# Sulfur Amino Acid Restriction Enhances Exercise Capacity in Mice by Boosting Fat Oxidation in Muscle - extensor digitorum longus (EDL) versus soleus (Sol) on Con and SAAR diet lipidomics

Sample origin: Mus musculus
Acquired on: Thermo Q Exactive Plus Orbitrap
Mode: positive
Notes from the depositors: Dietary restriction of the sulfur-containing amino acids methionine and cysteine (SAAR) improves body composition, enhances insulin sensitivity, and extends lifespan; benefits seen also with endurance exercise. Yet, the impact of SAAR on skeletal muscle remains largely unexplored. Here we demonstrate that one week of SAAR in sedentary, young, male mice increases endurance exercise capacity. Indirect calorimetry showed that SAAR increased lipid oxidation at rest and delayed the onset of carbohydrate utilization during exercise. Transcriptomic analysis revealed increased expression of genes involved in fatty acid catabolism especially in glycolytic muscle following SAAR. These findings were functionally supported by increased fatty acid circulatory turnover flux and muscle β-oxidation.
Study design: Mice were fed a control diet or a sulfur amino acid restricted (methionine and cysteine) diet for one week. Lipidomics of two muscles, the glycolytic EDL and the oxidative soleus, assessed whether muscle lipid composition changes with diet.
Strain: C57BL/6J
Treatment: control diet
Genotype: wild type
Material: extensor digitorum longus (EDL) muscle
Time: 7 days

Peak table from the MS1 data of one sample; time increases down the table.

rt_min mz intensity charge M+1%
17.23 758.383 6.8e5 1 42
17.23 723.733 6.0e5 1 57
17.23 547.345 6.0e5 - -
17.23 728.583 4.3e5 1 55
17.23 279.159 3.9e5 - -
17.23 730.598 3.6e5 - -
17.25 795.628 2.2e6 1 59
17.25 628.587 5.4e5 1 35
17.25 658.611 4.8e5 - -
17.25 747.469 4.7e5 1 56
17.25 962.765 3.9e5 1 60
17.25 778.800 3.7e5 1 50
17.28 672.593 4.0e5 - -
17.30 894.692 7.3e5 1 59
17.30 840.728 6.9e5 1 52
17.30 984.823 5.5e5 1 71
17.32 762.660 2.3e6 1 49
17.32 750.660 2.2e6 1 54
17.32 783.572 1.7e6 - -
17.32 736.645 1.3e6 1 51
17.32 922.771 1.3e6 1 69
17.32 732.554 1.1e6 - -
17.32 734.570 1.0e6 1 42
17.32 708.613 9.6e5 1 45
17.32 784.585 9.0e5 - -
17.32 810.601 8.4e5 1 57
17.32 787.604 6.6e5 - -
17.32 764.524 6.4e5 - -
17.32 832.585 5.6e5 - -
17.32 685.538 5.2e5 1 43
17.32 731.604 4.7e5 - -
17.32 818.832 4.3e5 1 59
17.32 748.528 4.1e5 - -
17.32 813.683 4.0e5 - -
17.32 718.597 3.9e5 1 42
17.32 732.613 3.8e5 - -
17.32 662.644 3.4e5 - -
17.32 637.697 3.4e5 - -
17.32 790.538 3.4e5 - -
17.35 924.720 1.9e6 1 66
